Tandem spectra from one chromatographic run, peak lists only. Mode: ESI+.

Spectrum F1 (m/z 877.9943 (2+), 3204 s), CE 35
- 30-100%: 762.934, 819.582, 1314.719, 1524.877
- 10-30%: 441.341, 550.238, 659.983, 742.455, 758.175, 803.297, 952.610, 1013.506, 1205.849
- 0-10%: 437.190, 748.938, 805.606, 1088.701, 1148.713, 1315.726, 1318.892, 1525.881

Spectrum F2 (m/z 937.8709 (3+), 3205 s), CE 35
- 30-100%: 1938.567, 1969.165, 1971.886, 1990.808, 1993.034
- 10-30%: 898.447, 1941.183, 1941.866, 1963.136, 1968.296, 1975.345, 1994.257, 1995.863
- 0-10%: 830.570, 1841.200, 1884.735, 1902.186, 1925.695, 1932.958, 1936.069, 1946.818, 1974.025, 1976.435, 1989.477, 1998.108, 1999.238

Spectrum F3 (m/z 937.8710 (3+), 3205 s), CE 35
- 30-100%: 1952.308, 1963.933, 1975.247, 1979.835, 1986.953, 1990.013
- 10-30%: 1970.185, 1996.104, 1998.382
- 0-10%: 898.902, 906.539, 1852.754, 1883.955, 1924.243, 1931.911, 1937.086, 1974.613, 1977.647, 1988.168, 1990.994

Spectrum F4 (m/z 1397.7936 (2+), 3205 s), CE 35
- 30-100%: 1151.773, 1282.659, 1334.550, 1339.397, 1460.941, 1589.931, 1643.751, 1881.106, 1909.152, 1980.600, 1994.144
- 10-30%: 783.450, 898.698, 914.723, 1077.547, 1094.815, 1177.687, 1205.558, 1264.788, 1530.624, 1700.337, 1700.975, 1718.081, 1896.964, 1955.829, 1968.968, 1976.189, 1998.319

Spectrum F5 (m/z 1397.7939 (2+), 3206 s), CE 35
- 30-100%: 1094.810, 1151.769, 1152.908, 1178.012, 1283.020, 1334.630, 1335.695, 1339.563, 1460.900, 1461.975, 1590.059, 1591.102, 1643.819, 1644.747, 1700.885, 1881.073, 1882.185, 1942.588, 1994.475
- 10-30%: 898.739, 914.441, 1077.589, 1264.867, 1530.645, 1718.031, 1719.035, 1896.871, 1984.826

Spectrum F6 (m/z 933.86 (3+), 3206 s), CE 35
- 30-100%: 894.174, 1028.448, 1178.994, 1284.302, 1993.260, 1999.932
- 10-30%: 743.451, 822.749, 823.655, 851.833, 856.510, 900.455, 1179.759, 1283.670, 1864.006, 1921.956, 1934.063, 1945.644, 1963.145, 1975.444, 1978.679, 1983.871, 1988.384
- 0-10%: 767.041, 899.275, 1094.712, 1152.771, 1153.771

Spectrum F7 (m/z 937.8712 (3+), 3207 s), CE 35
- 30-100%: 1907.050, 1944.730, 1957.271, 1966.864, 1968.531, 1970.074, 1977.383, 1987.065, 1994.919, 1996.343, 1998.670
- 10-30%: 1186.068, 1770.981, 1819.349, 1861.822, 1895.902, 1918.071, 1932.274, 1951.071, 1960.948, 1964.383, 1972.445, 1973.400, 1979.422, 1983.238, 1988.311, 1992.565, 1999.654

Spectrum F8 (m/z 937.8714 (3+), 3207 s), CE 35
- 30-100%: 1998.369
- 10-30%: 898.871, 1861.057, 1926.191, 1943.694, 1949.108, 1958.208, 1969.002, 1977.780, 1987.091, 1989.884, 1992.581
- 0-10%: 957.531, 1291.892, 1803.973, 1901.018, 1920.045, 1926.957, 1945.011, 1959.850, 1962.178, 1963.953, 1974.353, 1982.276, 1983.107

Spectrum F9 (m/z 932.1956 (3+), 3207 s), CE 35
- 30-100%: 894.315, 1028.134, 1179.513, 1284.560, 1872.851, 1955.393, 1972.068, 1987.942, 1993.170
- 10-30%: 1029.177, 1178.622, 1923.540, 1939.848, 1981.029, 1984.318, 1991.248, 1997.283
- 0-10%: 744.374, 814.405, 898.763, 1875.039, 1888.591, 1915.676, 1944.209, 1950.123, 1970.104, 1982.336, 1995.648

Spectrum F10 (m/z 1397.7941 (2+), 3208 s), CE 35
- 30-100%: 1094.802, 1151.792, 1264.883, 1282.757, 1334.625, 1339.337, 1460.937, 1589.958, 1643.764, 1700.762, 1718.020, 1881.118, 1904.811, 1950.406
- 10-30%: 898.732, 914.412, 1077.555, 1177.555, 1203.643, 1205.529, 1530.705, 1896.894, 1908.047, 1912.995, 1943.503, 1972.278, 1984.189, 1994.159

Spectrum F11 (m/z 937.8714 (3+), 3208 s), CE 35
- 30-100%: 1030.956, 1909.343, 1919.364, 1932.780, 1941.670, 1952.779, 1958.462, 1960.004, 1971.681, 1976.126, 1979.806, 1990.817, 1991.772, 1996.385, 1998.889
- 10-30%: 860.888, 1092.470, 1778.745, 1848.112, 1923.558, 1948.595, 1953.485, 1968.988, 1978.385, 1985.037, 1988.951, 1989.776, 1995.730

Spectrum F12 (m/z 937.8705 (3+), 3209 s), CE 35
- 30-100%: 1954.938, 1981.410, 1984.091, 1989.619, 1999.021
- 10-30%: 899.402, 1901.755, 1906.988, 1922.266, 1938.208, 1946.186, 1951.421, 1968.827, 1969.904, 1971.394, 1972.854, 1973.645, 1982.702
- 0-10%: 818.868, 830.916, 1186.983, 1782.588, 1863.811, 1897.902, 1944.459, 1965.117, 1975.312, 1988.499

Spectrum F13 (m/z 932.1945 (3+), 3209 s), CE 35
- 30-100%: 894.192, 1028.796, 1179.001, 1284.044, 1284.775, 1905.825, 1933.353, 1980.906, 1982.366
- 10-30%: 766.566, 823.348, 823.953, 851.729, 852.355, 856.577, 1028.009, 1179.854, 1927.864, 1936.878, 1951.718, 1963.123, 1966.146, 1978.939, 1985.089, 1995.163
- 0-10%: 899.601, 1944.419, 1954.233

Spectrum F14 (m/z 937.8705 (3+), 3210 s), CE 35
- 30-100%: 1939.405, 1958.787, 1968.452, 1975.699, 1987.030
- 10-30%: 1825.352, 1921.208, 1931.532, 1936.110, 1940.786, 1948.481, 1954.474, 1960.535, 1984.163, 1999.354
- 0-10%: 870.589, 1887.745, 1935.359, 1936.856, 1955.574, 1967.526, 1973.151, 1974.008, 1977.759, 1978.917, 1980.941, 1991.559, 1994.440

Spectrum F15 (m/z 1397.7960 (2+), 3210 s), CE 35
- 30-100%: 1151.764, 1282.708, 1334.632, 1339.341, 1460.905, 1589.942, 1643.819, 1718.004, 1881.173, 1992.108
- 10-30%: 898.668, 914.469, 946.488, 1077.453, 1094.841, 1177.656, 1205.584, 1264.910, 1530.833, 1700.829, 1896.980, 1951.867, 1994.226
- 0-10%: 783.536, 1330.644, 1977.008, 1996.704, 1999.495

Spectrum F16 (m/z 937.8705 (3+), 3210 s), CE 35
- 30-100%: 1924.797, 1963.745, 1970.757, 1975.107, 1988.539, 1994.827
- 10-30%: 900.648, 1171.083, 1212.596, 1830.607, 1903.377, 1921.184, 1932.070, 1934.063, 1954.589, 1965.899, 1972.223, 1975.755, 1976.769, 1977.580, 1984.937, 1991.189, 1993.640
- 0-10%: 925.918, 1895.515, 1944.686, 1982.387, 1987.898

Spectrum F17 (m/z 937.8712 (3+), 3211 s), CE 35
- 30-100%: 1885.109, 1964.261, 1968.744, 1977.695
- 10-30%: 1830.787, 1915.922, 1922.076, 1937.495, 1941.155, 1970.285, 1975.124, 1981.274, 1993.953, 1998.556
- 0-10%: 898.485, 1772.918, 1795.936, 1834.036, 1945.401, 1948.653, 1960.219, 1971.623, 1988.448, 1989.527

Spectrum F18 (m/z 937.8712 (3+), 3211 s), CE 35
- 30-100%: 1847.874, 1954.015, 1955.875, 1966.200, 1975.781, 1980.281, 1993.288
- 10-30%: 1785.575, 1969.887, 1979.115, 1990.494, 1991.732, 1994.573
- 0-10%: 731.338, 1844.650, 1880.830, 1883.116, 1905.590, 1920.544, 1938.174, 1943.100, 1947.096, 1970.863, 1974.589, 1977.135, 1982.351, 1996.087, 1996.700

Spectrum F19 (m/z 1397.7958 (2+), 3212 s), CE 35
- 30-100%: 1151.736, 1152.862, 1282.806, 1283.410, 1334.767, 1335.767, 1339.643, 1460.987, 1462.049, 1591.001, 1643.684, 1644.742, 1700.893, 1717.982, 1882.147
- 10-30%: 898.680, 1094.726, 1178.340, 1205.705, 1264.841, 1589.988, 1701.874, 1719.039, 1881.087, 1903.493, 1994.103, 1995.546, 1999.068

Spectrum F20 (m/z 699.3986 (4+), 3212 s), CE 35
- 30-100%: 668.028, 670.217, 731.177, 855.551, 893.257, 1947.619
- 10-30%: 672.628, 795.804, 822.629, 851.023, 914.456, 1027.221, 1950.185, 1964.412, 1985.068, 1992.361, 1998.245, 1999.929
- 0-10%: 539.293, 670.890, 737.133, 765.967, 801.544, 859.614, 1334.526, 1939.602, 1952.639, 1963.117

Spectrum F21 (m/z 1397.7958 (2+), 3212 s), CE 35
- 30-100%: 1151.802, 1334.626, 1339.223, 1460.931, 1590.028, 1643.802, 1881.034, 1934.914, 1953.345, 1956.818, 1994.608, 1999.746
- 10-30%: 898.604, 1077.497, 1094.753, 1177.740, 1205.590, 1264.817, 1282.880, 1530.734, 1700.568, 1896.736, 1964.708, 1970.574, 1974.652, 1981.796, 1987.018, 1996.789

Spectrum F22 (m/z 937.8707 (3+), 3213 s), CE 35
- 30-100%: 1908.616, 1939.670, 1952.659, 1953.729, 1960.045, 1971.795, 1976.762, 1978.006, 1988.819, 1994.771, 1996.814
- 10-30%: 1889.800, 1933.997, 1941.225, 1943.649, 1957.359, 1958.252, 1980.159, 1984.707, 1985.559, 1990.787
- 0-10%: 1186.001, 1831.622, 1907.579, 1962.666, 1978.757, 1982.685, 1999.184

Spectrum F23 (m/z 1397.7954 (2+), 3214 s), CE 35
- 30-100%: 1151.831, 1283.174, 1339.636, 1460.912, 1461.944, 1906.856, 1957.304, 1989.272, 1990.681
- 10-30%: 1094.752, 1152.899, 1178.072, 1205.579, 1264.910, 1266.057, 1334.604, 1335.690, 1591.079, 1643.602, 1644.233, 1644.920, 1701.867, 1718.112, 1719.240, 1881.086, 1882.091, 1966.567, 1995.260

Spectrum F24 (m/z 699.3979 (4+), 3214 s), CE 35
- 30-100%: 670.218, 1977.028
- 10-30%: 667.881, 731.079, 850.816, 855.598, 893.239, 1027.199, 1917.008, 1928.726, 1956.567, 1968.077, 1986.959, 1998.073
- 0-10%: 672.678, 721.880, 785.667, 801.187, 822.198, 822.859, 914.529, 1177.764, 1887.335, 1901.678, 1978.808, 1984.505, 1993.370, 1998.819

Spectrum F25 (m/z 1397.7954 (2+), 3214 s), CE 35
- 30-100%: 1981.173, 1991.541
- 10-30%: 1151.814, 1282.804, 1334.625, 1339.242, 1460.987, 1947.169, 1957.391, 1985.840, 1997.274
- 0-10%: 898.800, 1203.610, 1590.069, 1643.793, 1718.052, 1944.417, 1952.530, 1979.602, 1999.877

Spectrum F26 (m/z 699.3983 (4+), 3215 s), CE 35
- 30-100%: 668.014, 670.304, 855.701, 893.444, 1969.383, 1975.154
- 10-30%: 672.503, 731.183, 795.529, 822.480, 850.786, 859.627, 914.345, 1027.301, 1873.852, 1882.868, 1891.803, 1934.614, 1953.489, 1967.119, 1978.751, 1980.904, 1999.815
- 0-10%: 801.208, 1960.912, 1984.375, 1994.748, 1996.860

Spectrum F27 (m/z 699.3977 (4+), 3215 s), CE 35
- 30-100%: 670.169, 893.239, 1895.574, 1951.799, 1957.193, 1992.075
- 10-30%: 731.077, 822.430, 855.670, 1899.446, 1950.620, 1954.640, 1969.869, 1981.323, 1997.281, 1999.964
- 0-10%: 667.795, 850.970, 1178.014, 1283.254, 1884.766, 1885.776, 1912.466, 1943.571, 1952.675, 1953.987, 1955.868, 1976.570

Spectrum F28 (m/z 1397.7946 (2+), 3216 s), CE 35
- 30-100%: 1460.987, 1912.374, 1969.708, 1980.942
- 10-30%: 1094.847, 1151.859, 1264.933, 1282.715, 1334.552, 1339.276, 1530.635, 1589.957, 1643.673, 1700.942, 1881.084, 1895.779, 1921.346, 1956.504, 1968.359, 1972.764, 1982.967, 1989.924, 1991.858, 1998.546
- 0-10%: 898.781, 1205.813, 1896.988, 1924.314

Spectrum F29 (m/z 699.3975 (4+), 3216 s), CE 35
- 30-100%: 670.290, 731.267, 855.642, 893.277, 1902.863, 1968.760, 1975.645
- 10-30%: 548.302, 667.909, 672.479, 722.019, 766.124, 795.616, 822.400, 823.134, 851.112, 859.470, 893.964, 914.534, 1177.722, 1892.508, 1916.345, 1971.372, 1978.161, 1985.018, 1988.936
- 0-10%: 539.686, 685.147

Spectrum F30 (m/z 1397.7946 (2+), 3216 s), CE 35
- 30-100%: 1151.811, 1152.840, 1178.820, 1283.576, 1334.572, 1335.663, 1340.112, 1460.825, 1461.951, 1463.000, 1590.929, 1644.823
- 10-30%: 1078.498, 1095.715, 1206.622, 1265.847, 1336.753, 1645.884, 1701.937, 1718.945, 1720.117, 1821.126, 1843.646, 1882.104, 1883.193, 1947.344, 1971.922, 1976.866

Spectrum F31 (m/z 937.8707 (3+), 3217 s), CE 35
- 30-100%: 1978.691, 1979.914, 1982.632, 1986.145, 1986.791, 1997.615
- 10-30%: 900.720, 1138.774, 1174.340, 1238.291, 1293.930, 1820.881, 1954.766, 1955.548, 1959.064, 1962.681, 1970.774, 1987.701, 1989.884, 1995.124
- 0-10%: 909.334, 1843.029, 1918.816, 1949.720, 1956.365, 1961.424, 1966.278, 1985.102

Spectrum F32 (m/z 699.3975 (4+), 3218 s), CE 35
- 30-100%: 670.379, 855.785, 893.598, 1908.419, 1944.698, 1972.640, 1992.862, 1999.355
- 10-30%: 668.013, 668.872, 731.195, 822.477, 851.095, 914.405, 1894.008, 1907.173, 1932.754, 1936.827, 1953.992, 1962.266, 1971.259, 1977.703, 1980.529, 1995.265, 1997.585
- 0-10%: 672.641, 1929.531, 1930.890

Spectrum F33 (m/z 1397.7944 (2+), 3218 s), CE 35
- 30-100%: 1340.122, 1977.954, 1998.570
- 10-30%: 1152.860, 1283.631, 1334.634, 1335.634, 1336.665, 1461.082, 1462.065, 1463.079, 1644.823, 1883.219, 1966.437, 1983.984, 1994.534, 1999.597
- 0-10%: 1095.868, 1151.830, 1178.577, 1264.943, 1590.995, 1645.893, 1701.771, 1882.076, 1970.839, 1982.363, 1996.910

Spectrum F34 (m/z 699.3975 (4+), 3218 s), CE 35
- 30-100%: 1821.952, 1892.015, 1939.957, 1953.289, 1957.739, 1961.175, 1961.887, 1970.131, 1979.348, 1993.979, 1995.157
- 10-30%: 1875.109, 1887.578, 1912.374, 1925.399, 1969.224, 1975.517, 1981.436, 1982.667, 1996.481, 1998.079
- 0-10%: 670.286, 1919.079, 1931.287, 1956.005, 1977.791, 1979.986, 1986.413

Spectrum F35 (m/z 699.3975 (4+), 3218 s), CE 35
- 30-100%: 668.080, 670.489, 893.250, 1997.425
- 10-30%: 672.417, 731.125, 822.310, 851.187, 855.448, 856.069, 860.010, 893.933, 914.528, 1027.969, 1932.295, 1936.431, 1978.127, 1993.010
- 0-10%: 722.193, 801.118, 822.981, 1177.958, 1879.058, 1891.499, 1929.855, 1951.960, 1955.500, 1968.335

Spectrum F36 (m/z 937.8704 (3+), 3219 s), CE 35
- 30-100%: 1905.590, 1936.847, 1975.523, 1992.643, 1996.736
- 10-30%: 1831.685, 1891.388, 1962.525, 1968.217, 1972.932, 1976.410, 1979.607, 1987.528
- 0-10%: 900.782, 1850.889, 1866.462, 1881.627, 1884.081, 1888.458, 1901.864, 1944.531, 1948.331, 1950.264, 1956.928, 1969.316, 1981.766, 1990.567, 1995.912

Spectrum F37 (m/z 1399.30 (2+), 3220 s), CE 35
- 30-100%: 1283.681, 1334.711, 1335.649, 1340.265, 1461.978, 1463.037, 1815.400, 1981.261, 1984.462, 1990.064, 1993.498
- 10-30%: 1095.820, 1151.900, 1152.793, 1265.412, 1460.924, 1591.052, 1643.709, 1645.916, 1701.996, 1882.168, 1883.187, 1941.494, 1952.622, 1973.778, 1994.679, 1995.889, 1997.483

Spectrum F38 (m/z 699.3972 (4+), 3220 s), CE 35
- 30-100%: 1915.998, 1952.082, 1978.281, 1984.382, 1995.740
- 10-30%: 670.170, 893.182, 1913.820, 1925.298, 1926.304, 1929.405, 1941.052, 1943.987, 1947.387, 1956.919, 1971.879, 1986.282, 1987.241, 1988.428, 1992.595
- 0-10%: 667.903, 855.337, 914.554, 1899.120, 1962.305, 1964.630, 1989.075, 1999.958

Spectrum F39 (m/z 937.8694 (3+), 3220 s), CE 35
- 30-100%: 1970.125, 1980.800, 1986.481, 1987.487
- 10-30%: 1878.971, 1895.878, 1915.397, 1923.621, 1948.272, 1978.677
- 0-10%: 1138.780, 1238.424, 1294.029, 1743.959, 1881.662, 1886.372, 1933.906, 1942.488, 1957.544, 1959.853, 1963.941, 1968.022, 1970.946, 1980.013, 1983.672, 1993.017, 1998.582

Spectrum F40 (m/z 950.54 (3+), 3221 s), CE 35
- 30-100%: 911.147, 1915.650, 1940.596, 1973.547
- 10-30%: 835.959, 873.586, 902.097, 911.965, 1154.921, 1204.803, 1205.723, 1309.858, 1967.721, 1970.947, 1977.534, 1985.980, 1998.259, 1999.274
- 0-10%: 822.304, 851.059, 874.269, 1024.675, 1190.453, 1885.628, 1909.241, 1914.457, 1957.098, 1990.938

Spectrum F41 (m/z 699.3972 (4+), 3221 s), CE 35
- 30-100%: 670.370, 855.703, 893.482, 1897.310, 1937.588, 1995.025
- 10-30%: 667.996, 731.283, 823.087, 859.841, 914.528, 1027.231, 1840.156, 1918.890, 1975.980, 1979.823, 1983.443, 1996.688
- 0-10%: 672.636, 766.511, 818.537, 850.789, 851.604, 882.936, 1177.874, 1925.003, 1984.907, 1992.514

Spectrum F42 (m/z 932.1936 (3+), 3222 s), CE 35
- 30-100%: 893.247, 1027.135, 1177.676, 1282.731, 1899.022, 1975.770, 1995.803, 1997.128
- 10-30%: 822.460, 850.939, 855.399, 1094.763, 1151.758, 1283.518, 1334.504, 1855.003, 1916.334, 1917.962, 1933.838, 1951.074, 1961.350, 1970.674, 1972.222
- 0-10%: 548.021, 742.484, 898.581, 1530.766, 1981.914

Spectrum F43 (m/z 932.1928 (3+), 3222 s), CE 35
- 30-100%: 893.277, 1027.271, 1177.859, 1283.054
- 10-30%: 742.477, 822.529, 851.087, 855.563, 898.723, 1094.739, 1151.775, 1912.145
- 0-10%: 441.330, 547.904, 765.855, 894.036, 914.551, 949.259, 1055.601, 1152.976, 1334.582, 1643.693, 1700.816, 1935.086, 1977.795, 1983.922, 1987.237, 1999.024

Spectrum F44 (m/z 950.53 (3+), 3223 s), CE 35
- 30-100%: 911.276, 1309.902, 1867.540, 1887.172, 1920.736, 1948.987, 1960.860, 1982.984, 1994.404
- 10-30%: 822.388, 849.856, 850.971, 901.907, 1054.078, 1148.790, 1204.789, 1875.117, 1894.646, 1918.456, 1929.505, 1963.506, 1966.296, 1986.729, 1987.532, 1988.381, 1993.479, 1996.566
- 0-10%: 1310.709

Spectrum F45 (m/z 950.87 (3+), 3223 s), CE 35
- 30-100%: 911.317, 1310.000
- 10-30%: 822.401, 851.041, 873.515, 1054.315, 1204.640, 1205.449, 1895.018, 1947.977, 1977.464, 1997.257
- 0-10%: 765.861, 878.072, 910.668, 912.161, 935.587, 1025.310, 1148.707, 1190.968, 1206.644, 1311.011, 1860.570, 1976.056, 1984.483, 1989.203, 1991.910, 1993.438

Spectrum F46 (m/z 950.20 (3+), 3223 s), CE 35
- 30-100%: 1941.365, 1966.370, 1984.854, 1990.418
- 10-30%: 911.124, 1900.364, 1914.594, 1929.292, 1930.409
- 0-10%: 869.926, 878.258, 902.013, 1733.745, 1849.878, 1876.709, 1894.035, 1903.609, 1948.536, 1949.213, 1967.552, 1980.025, 1981.675, 1982.951, 1988.815, 1993.460, 1994.755, 1999.769

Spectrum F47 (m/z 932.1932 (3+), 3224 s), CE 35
- 30-100%: 822.391, 893.268, 1027.214, 1177.759, 1282.838
- 10-30%: 548.046, 742.534, 765.766, 851.060, 855.537, 898.564, 1094.959, 1151.702, 1334.706, 1873.020, 1922.672, 1990.115, 1993.732, 1999.473
- 0-10%: 731.003, 894.059, 914.480, 948.974, 1034.721, 1077.502, 1094.294, 1970.250, 1991.736

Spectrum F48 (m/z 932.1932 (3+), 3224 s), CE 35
- 30-100%: 893.293, 1027.274, 1177.886, 1283.008, 1966.200, 1997.486
- 10-30%: 742.432, 765.858, 822.513, 851.089, 855.561, 898.722, 949.115, 1055.804, 1094.834, 1151.806, 1334.573, 1970.663, 1978.796, 1980.562, 1990.308
- 0-10%: 547.830, 801.427, 894.191, 1077.452, 1937.531, 1943.434, 1964.757

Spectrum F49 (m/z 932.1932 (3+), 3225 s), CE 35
- 30-100%: 893.139, 1027.116, 1177.712, 1282.792, 1863.611, 1880.463, 1935.489, 1966.194, 1979.837
- 10-30%: 822.332, 883.869, 1151.928, 1842.175, 1905.356, 1925.076, 1946.575, 1952.892, 1962.139, 1963.336, 1967.192, 1973.471, 1975.307, 1976.078, 1983.542, 1986.893, 1998.979
- 0-10%: 898.637, 1069.783

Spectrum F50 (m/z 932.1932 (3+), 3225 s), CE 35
- 30-100%: 893.443, 1027.783, 1178.388, 1283.140, 1992.514
- 10-30%: 742.463, 822.348, 823.037, 855.752, 898.757, 1027.069, 1094.722, 1151.811, 1177.651, 1283.905, 1334.566, 1934.701, 1985.062
- 0-10%: 548.171, 730.942, 743.483, 766.427, 850.906, 851.627, 914.472, 1335.551, 1981.434, 1997.002

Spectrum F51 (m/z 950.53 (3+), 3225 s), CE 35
- 30-100%: 911.225, 1891.518, 1974.294, 1989.666, 1999.135
- 10-30%: 822.396, 873.228, 1054.184, 1204.640, 1309.653, 1908.731, 1917.738, 1945.751, 1964.783, 1977.473, 1978.676, 1987.125, 1992.407, 1993.281
- 0-10%: 835.782, 850.984, 902.271, 1148.788, 1310.384, 1643.885, 1840.778, 1951.989, 1959.579

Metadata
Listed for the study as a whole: food metagenome, blank sample
Acquired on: LTQ-FT (Thermo Fisher Scientific)
Run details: food: Lactic acid bacteria beverages; organism: food metagenome
Study: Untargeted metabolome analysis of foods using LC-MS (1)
